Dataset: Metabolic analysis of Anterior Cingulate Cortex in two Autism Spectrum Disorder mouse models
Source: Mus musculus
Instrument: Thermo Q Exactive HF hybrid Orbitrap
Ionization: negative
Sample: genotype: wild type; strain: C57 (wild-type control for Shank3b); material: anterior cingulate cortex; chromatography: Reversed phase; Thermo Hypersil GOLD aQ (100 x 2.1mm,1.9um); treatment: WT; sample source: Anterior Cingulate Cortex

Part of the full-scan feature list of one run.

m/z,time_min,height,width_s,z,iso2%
234.9085,3.36,1.4e5,2,-,-
256.2369,3.36,7.3e5,831,-,-
285.8885,3.36,2.1e5,281,-,-
116.9519,3.42,2.1e5,6,-,-
134.0477,3.44,3.0e5,21,1,-
399.0238,3.44,1.0e5,17,-,-
234.9101,3.47,1.6e5,6,-,-
236.0355,3.47,1.5e5,1,-,-
365.1360,3.47,2.8e5,12,1,-
236.0382,3.49,2.5e5,5,-,-
236.0428,3.53,2.0e5,2,-,-
235.9121,3.53,2.0e5,2,-,-
116.9073,3.53,1.5e5,2,-,-
235.0447,3.53,1.2e5,2,-,-
234.9146,3.53,1.2e5,2,-,-
116.9523,3.54,2.1e5,1,-,-
235.0398,3.54,1.5e5,5,-,-
116.9323,3.55,2.1e5,3,-,-
259.1305,3.55,1.6e5,9,-,-
235.9066,3.56,2.5e5,4,-,-
234.9093,3.56,1.6e5,3,-,-
236.0427,3.58,1.9e5,3,-,-
235.0443,3.58,1.2e5,3,-,-
116.9238,3.59,2.0e5,13,-,-
234.9121,3.60,1.6e5,6,-,-
235.9101,3.66,2.5e5,7,-,-
116.9070,3.68,1.9e5,6,-,-
234.9873,3.68,1.4e5,48,-,-
236.0391,3.68,2.5e5,11,-,-
235.0408,3.68,1.5e5,11,-,-
234.9149,3.68,1.1e5,7,-,-
116.9518,3.69,2.0e5,7,-,-
235.9129,3.69,1.3e5,4,-,-
235.9065,3.71,2.4e5,3,-,-
116.9054,3.71,2.0e5,3,-,-
116.9330,3.71,1.5e5,7,-,-
234.9091,3.71,1.5e5,3,-,-
101.0611,3.72,5.4e5,46,-,-
235.9124,3.74,1.7e5,3,-,-
234.9142,3.75,1.2e5,2,-,-
235.0445,3.76,1.3e5,3,-,-
116.9049,3.76,1.6e5,2,-,-
116.9329,3.78,1.3e5,9,-,-
235.0377,3.79,1.1e5,3,-,-
235.9094,3.80,2.5e5,4,-,-
116.9061,3.80,1.9e5,3,-,-
236.0360,3.80,1.7e5,3,-,-
116.9517,3.81,1.9e5,2,-,-
234.9145,3.83,1.3e5,4,-,-
236.0364,3.84,1.9e5,2,-,-
235.9086,3.86,2.5e5,14,-,-
234.9110,3.86,1.5e5,16,-,-
116.9067,3.88,2.0e5,7,-,-
116.9321,3.88,1.6e5,3,-,-
235.9055,3.91,2.1e5,3,1,-
187.0980,3.94,2.9e5,10,1,-
116.9512,3.94,2.0e5,5,-,-
235.9122,3.95,1.6e5,3,-,-
235.0398,3.95,1.5e5,5,-,-
121.0299,3.95,7.4e5,2,-,-
116.9308,3.98,2.1e5,3,1,-
116.9056,3.99,2.1e5,3,-,-
121.0299,4.00,9.9e5,3,-,-
235.0388,4.00,1.4e5,2,-,-
235.9122,4.00,1.7e5,1,-,-
235.0413,4.01,1.5e5,3,-,-
121.0299,4.01,1.0e6,1,-,-
235.9044,4.02,1.3e5,2,-,-
234.9145,4.03,1.2e5,3,-,-
121.0299,4.03,9.6e5,2,-,-
236.0354,4.03,1.4e5,3,-,-
116.9509,4.05,1.9e5,2,-,-
235.0384,4.07,1.4e5,3,-,-
116.9228,4.07,2.1e5,3,-,-
235.9118,4.08,2.0e5,2,-,-
116.9071,4.08,1.7e5,2,-,-
234.9143,4.08,1.2e5,2,-,-
121.0299,4.10,7.5e5,5,-,-
236.0387,4.10,2.4e5,11,-,-
116.9522,4.10,2.0e5,3,-,-
235.0423,4.10,1.5e5,4,-,-
235.9054,4.10,1.7e5,2,-,-
116.9506,4.13,1.5e5,3,-,-
235.0381,4.13,1.1e5,3,-,-
236.0417,4.18,2.2e5,3,-,-
235.0437,4.18,1.4e5,5,-,-
116.9506,4.20,1.6e5,1,-,-
116.9520,4.23,1.9e5,2,-,-
235.9119,4.26,1.8e5,3,-,-
116.9072,4.26,1.4e5,4,-,-
234.9145,4.26,1.1e5,3,-,-
235.9053,4.28,1.7e5,2,-,-
234.9078,4.28,1.0e5,2,-,-
236.0391,4.29,2.4e5,7,-,-
116.9518,4.29,1.9e5,4,-,-
235.0405,4.29,1.5e5,9,-,-
236.0361,4.33,1.6e5,2,-,-
121.0299,4.33,6.5e5,8,-,-
235.0447,4.34,1.3e5,9,-,-
236.0428,4.36,2.1e5,5,-,-
116.9072,4.36,1.6e5,3,-,-
235.9085,4.40,2.4e5,7,-,-
234.9110,4.40,1.5e5,7,-,-
235.9055,4.42,2.1e5,9,-,-
234.9081,4.42,1.3e5,9,-,-
116.9071,4.43,1.7e5,1,-,-
236.0391,4.44,2.5e5,9,-,-
116.9515,4.46,1.8e5,5,-,-
235.0409,4.46,1.5e5,8,-,-
235.9126,4.46,1.4e5,4,-,-
116.9529,4.50,1.5e5,2,-,-
116.9063,4.51,1.9e5,2,-,-
236.0366,4.52,2.2e5,5,-,-
235.9560,4.52,1.0e5,34,-,-
235.9124,4.53,1.8e5,2,-,-
234.9148,4.53,1.1e5,2,-,-
235.0385,4.53,1.4e5,3,-,-
235.9084,4.56,2.4e5,6,-,-
116.9064,4.56,1.8e5,2,-,-
234.9107,4.56,1.5e5,5,-,-
235.0449,4.56,1.1e5,3,-,-
116.9317,4.58,2.1e5,2,-,-
235.9126,4.59,1.6e5,3,-,-
121.0299,4.60,6.3e5,23,-,-
235.9053,4.61,1.8e5,4,-,-
116.9313,4.64,2.3e5,2,-,-
116.9518,4.64,2.1e5,8,-,-
235.9125,4.64,1.7e5,1,-,-
236.0356,4.65,1.3e5,2,-,-
116.9057,4.65,2.2e5,3,-,-
235.9117,4.69,2.1e5,2,-,-
116.9071,4.69,1.8e5,2,-,-
234.9142,4.69,1.3e5,2,-,-
164.1094,4.70,1.2e5,3,-,-
164.1118,4.70,1.1e5,5,-,-
116.9519,4.70,2.2e5,2,-,-
340.0344,4.71,4.7e5,14,-,-
316.8908,4.71,2.1e5,25,-,-
280.0130,4.71,1.5e5,13,-,-
281.0107,4.71,1.5e5,12,-,-
147.0456,4.72,3.4e5,13,-,-
116.9057,4.72,2.2e5,1,-,-
236.0429,4.72,2.0e5,2,-,-
342.0297,4.72,1.6e5,11,1,20
235.0446,4.72,1.3e5,2,-,-
341.0321,4.73,9.9e5,13,-,-
162.9315,4.73,5.1e5,256,-,-
240.9091,4.73,2.2e5,132,-,-
246.0753,4.74,1.4e5,13,-,-
116.9511,4.75,2.1e5,2,-,-
218.8528,4.75,1.1e5,132,-,-
116.9061,4.77,2.2e5,8,-,-
235.0449,4.79,1.1e5,6,-,-
116.9050,4.80,1.7e5,2,-,-
235.9115,4.83,2.2e5,6,-,-
116.9523,4.85,2.1e5,2,-,-
116.9073,4.86,1.8e5,5,-,-
234.9884,4.87,1.4e5,146,-,-
236.0389,4.88,2.5e5,1,-,-
116.9511,4.88,1.9e5,4,-,-
235.9087,4.90,2.6e5,6,-,-
112.0520,4.91,4.5e5,26,1,-
234.9110,4.91,1.6e5,6,-,-
236.0423,4.93,2.4e5,3,-,-
116.9071,4.93,1.5e5,2,-,-
235.0447,4.93,1.3e5,3,-,-
116.9527,4.95,1.8e5,3,-,-
235.0381,4.99,1.2e5,6,-,-
235.9130,4.99,1.4e5,2,-,-
236.0378,5.00,2.6e5,7,-,-
116.9520,5.00,1.8e5,1,-,-
235.9054,5.00,1.8e5,2,-,-
234.9080,5.00,1.1e5,2,-,-
234.9150,5.02,1.1e5,2,-,-
235.9095,5.03,2.6e5,5,-,-
293.1150,5.04,1.3e5,9,-,-
236.0425,5.05,2.0e5,2,-,-
116.9309,5.05,1.8e5,6,-,-
235.0443,5.05,1.2e5,2,-,-
116.9069,5.05,1.8e5,3,-,-
116.9508,5.06,1.6e5,2,-,-
234.9149,5.06,1.1e5,1,-,-
121.0299,5.07,6.5e5,10,-,-
235.9058,5.09,2.0e5,2,-,-
116.9509,5.09,1.9e5,7,-,-
234.9084,5.09,1.2e5,2,-,-
235.9134,5.10,1.2e5,2,-,-
283.0691,5.13,2.4e5,12,-,-
235.0384,5.13,1.3e5,5,-,-
116.9215,5.14,3.3e5,5,-,-
116.9058,5.15,1.9e5,5,-,-
234.9111,5.18,1.6e5,8,-,-
188.9867,5.19,1.2e5,8,-,-
383.1152,5.19,4.5e5,15,1,-
116.9070,5.20,1.5e5,2,-,-
101.0612,5.21,5.5e5,59,-,-
235.9086,5.22,2.6e5,8,-,-
116.9056,5.22,1.9e5,3,-,-
236.0430,5.22,1.6e5,1,-,-
116.9225,5.24,3.5e5,1,-,-
235.9071,5.25,2.5e5,1,-,-
234.9096,5.25,1.5e5,2,-,-
116.9317,5.26,1.9e5,3,-,-
116.9513,5.27,1.8e5,3,-,-
235.0411,5.27,1.6e5,10,-,-
235.9119,5.29,2.0e5,4,-,-
116.9520,5.29,1.8e5,2,-,-
234.9144,5.29,1.2e5,4,-,-
116.9069,5.30,1.7e5,4,-,-
236.0393,5.30,2.7e5,10,-,-
236.0356,5.31,1.5e5,5,-,-
121.0299,5.32,6.3e5,7,-,-
116.9055,5.33,1.8e5,3,-,-
116.9525,5.34,1.8e5,2,-,-
101.0611,5.36,5.8e5,14,-,-
116.9309,5.36,2.1e5,7,-,-
116.9509,5.36,1.8e5,2,-,-
116.9515,5.37,1.9e5,3,1,-
234.9145,5.39,1.2e5,5,-,-
160.9392,5.40,1.8e5,6,-,-
234.9900,5.40,1.3e5,104,-,-
236.0364,5.41,2.2e5,2,-,-
235.0381,5.41,1.4e5,2,-,-
236.0426,5.42,2.1e5,6,-,-
116.9060,5.42,1.8e5,4,-,-
235.0444,5.42,1.3e5,6,-,-
234.9818,5.43,2.2e5,3,-,-
971.3121,5.45,2.1e5,4,2,-
1001.3230,5.45,1.1e5,4,2,-
234.9140,5.46,1.4e5,4,-,-
235.0406,5.46,1.6e5,8,-,-
236.0388,5.48,2.7e5,8,-,-
236.0352,5.49,1.5e5,2,-,-
116.9069,5.49,1.8e5,3,-,-
235.9057,5.51,2.3e5,2,-,-
234.9084,5.51,1.4e5,1,-,-
116.9310,5.53,1.5e5,3,-,-
160.9392,5.55,1.9e5,5,-,-
235.9086,5.55,2.6e5,14,-,-
116.9055,5.55,1.8e5,5,1,-
234.9117,5.55,1.6e5,3,-,-
116.9520,5.56,1.8e5,7,-,-
235.9124,5.56,1.4e5,2,-,-
101.0611,5.57,5.4e5,3,-,-
236.0411,5.59,2.7e5,5,-,-
235.0431,5.59,1.6e5,6,-,-
116.9224,5.59,4.7e5,1,-,-
241.0836,5.59,2.0e5,6,1,-
234.9134,5.59,1.6e5,6,-,-
487.1900,5.60,1.1e5,6,2,-
116.9527,5.61,1.6e5,2,-,-
235.9129,5.62,1.3e5,2,-,-
121.0299,5.63,6.6e5,20,-,-
116.9058,5.65,1.8e5,3,-,-
116.9311,5.65,1.6e5,2,-,-
236.0442,5.68,1.3e5,6,-,-
235.9119,5.68,2.0e5,2,-,-
116.9529,5.68,1.5e5,2,-,-
116.9072,5.68,1.4e5,2,-,-
234.9145,5.68,1.2e5,2,-,-
495.1025,5.69,4.0e5,5,1,-
495.6038,5.70,1.6e5,5,2,-
992.3177,5.73,1.2e5,4,2,-
402.0701,5.74,2.8e5,5,2,-
235.9052,5.74,1.9e5,3,-,-
235.0398,5.74,1.6e5,7,-,-
235.9130,5.74,1.4e5,4,-,-
236.0370,5.74,2.3e5,4,-,-
116.9316,5.74,1.6e5,2,-,-
121.0299,5.75,6.6e5,7,-,-
234.9883,5.76,1.2e5,24,-,-
116.9522,5.76,1.8e5,2,-,-
234.9115,5.78,1.6e5,3,-,-
235.0445,5.78,1.3e5,3,-,-
132.0493,5.79,1.4e5,4,-,-
235.9090,5.79,2.6e5,3,1,-
116.9062,5.79,1.8e5,4,-,-
236.0441,5.79,1.1e5,2,-,-
101.0612,5.80,5.8e5,12,-,-
203.0236,5.81,1.1e5,384,-,-
116.9511,5.82,1.8e5,4,-,-
235.0406,5.82,1.6e5,2,-,-
390.1350,5.82,2.0e5,5,1,-
121.0299,5.83,7.3e5,4,-,-
220.0656,5.83,1.5e5,5,-,-
332.1261,5.85,1.4e5,4,1,-
235.0447,5.85,1.4e5,3,-,-
235.9084,5.85,2.6e5,3,-,-
160.9392,5.86,1.8e5,3,-,-
234.9109,5.86,1.6e5,3,-,-
236.0400,5.87,2.8e5,18,-,-
116.9519,5.89,1.9e5,5,-,-
235.9052,5.90,2.1e5,5,-,-
234.9078,5.90,1.3e5,5,-,-
116.9517,5.92,1.8e5,5,-,-
235.9118,5.93,2.3e5,3,-,-
234.9144,5.93,1.4e5,3,-,-
418.1302,5.94,1.2e5,4,1,-
234.9900,5.95,1.3e5,19,-,-
116.9069,5.96,1.9e5,4,-,-
328.0462,5.96,1.2e5,4,-,-
234.9114,5.96,1.6e5,5,-,-
237.9781,5.97,1.8e5,304,-,-
116.9057,5.99,1.8e5,3,-,-
266.0900,5.99,1.3e5,5,-,-
134.0477,6.00,3.7e5,5,-,-
236.0431,6.00,2.0e5,3,-,-
235.0448,6.00,1.2e5,5,-,-
326.1114,6.01,1.9e5,5,1,-
112.0520,6.02,5.1e5,85,-,-
116.9309,6.03,2.5e5,1,-,-
235.9124,6.03,1.9e5,4,-,-
234.9149,6.03,1.2e5,4,-,-
115.9230,6.05,1.1e5,2,-,-
235.9051,6.07,2.0e5,6,-,-
234.9077,6.07,1.2e5,5,-,-
116.9517,6.08,1.9e5,8,1,-
172.9919,6.09,1.2e5,5,-,-
236.0364,6.11,2.1e5,1,-,-
116.9066,6.11,2.0e5,9,-,-
100.9263,6.12,3.9e5,210,-,-
142.0666,6.13,3.3e5,6,-,-
116.9516,6.13,2.1e5,4,1,-
116.9312,6.13,1.9e5,1,1,-
115.9232,6.13,1.3e5,1,-,-
115.9435,6.13,1.1e5,7,-,-
236.0403,6.14,2.8e5,4,-,-
379.0453,6.14,2.4e5,6,-,-
319.0242,6.14,1.5e5,6,-,-
285.0863,6.14,1.3e5,5,1,-
234.9900,6.14,1.3e5,51,-,-
116.0510,6.15,8.8e5,6,1,-
380.0430,6.15,4.4e5,6,-,-
320.0215,6.15,1.1e5,5,-,-
100.9340,6.16,5.3e5,38,-,-
236.0365,6.16,1.9e5,4,-,-
403.5565,6.16,1.8e5,4,2,-
235.0383,6.16,1.3e5,4,-,-
174.9345,6.17,2.5e5,404,-,-
235.9059,6.17,2.3e5,5,-,-
235.0420,6.17,1.6e5,4,-,-
234.9085,6.17,1.5e5,5,-,-
203.0787,6.17,1.2e5,2,-,-
235.9131,6.18,1.3e5,2,-,-
121.0299,6.19,7.4e5,25,-,-
115.8991,6.19,1.1e5,9,-,-
236.0421,6.21,2.3e5,1,-,-
116.9311,6.21,2.1e5,2,-,-
115.9233,6.21,1.3e5,1,-,-
201.0259,6.22,6.3e5,447,1,-
116.9222,6.22,7.3e5,1,-,-
116.9508,6.22,1.7e5,2,-,-
236.0393,6.23,2.6e5,3,-,-
235.9121,6.24,2.1e5,2,-,-
234.9147,6.24,1.3e5,2,-,-
116.9518,6.25,1.9e5,5,-,-
137.0249,6.25,1.4e5,8,-,-
115.9437,6.25,1.1e5,5,-,-
317.0920,6.25,1.4e5,3,-,-
116.9309,6.26,1.6e5,2,1,-
115.9230,6.26,1.1e5,2,-,-
234.9877,6.27,1.3e5,14,-,-
396.1277,6.27,1.1e5,4,1,-
116.9054,6.28,1.8e5,3,-,-
115.8980,6.28,1.1e5,3,-,-
404.1507,6.29,1.1e5,4,1,-
235.0381,6.29,1.2e5,4,-,-
235.0404,6.31,1.5e5,11,-,-
232.9760,6.32,4.0e5,184,-,-
236.0363,6.33,1.9e5,4,-,-
204.1245,6.34,1.1e5,4,-,-
116.9521,6.35,1.8e5,6,-,-
235.9054,6.36,2.1e5,5,-,-
121.0299,6.37,7.2e5,8,-,-
160.9392,6.38,2.0e5,3,-,-
236.0428,6.38,1.7e5,3,-,-
235.9121,6.39,1.7e5,3,-,-
236.0365,6.40,2.0e5,4,-,-
116.9524,6.42,1.8e5,4,-,-
115.9443,6.42,1.1e5,4,-,-
234.9085,6.42,1.4e5,4,-,-
212.0027,6.43,1.2e5,4,-,-
121.0299,6.43,6.9e5,7,-,-
160.9392,6.43,2.0e5,3,-,-
115.9231,6.43,1.1e5,4,-,-
116.9221,6.48,7.7e5,2,-,-
235.9090,6.49,2.4e5,9,-,-
116.9066,6.49,1.8e5,7,-,-
236.0431,6.49,1.6e5,2,-,-
234.9122,6.49,1.5e5,9,-,-
186.1140,6.51,8.1e5,5,1,-
116.9521,6.52,1.8e5,6,-,-
236.0393,6.53,2.4e5,4,-,-
235.9124,6.53,1.6e5,2,-,-
100.9340,6.54,5.1e5,13,-,-
115.9428,6.54,1.1e5,3,-,-
116.9052,6.54,1.7e5,2,-,-
121.0299,6.56,7.0e5,5,-,-
160.9392,6.57,1.8e5,3,-,-
582.1924,6.57,1.2e5,4,1,-
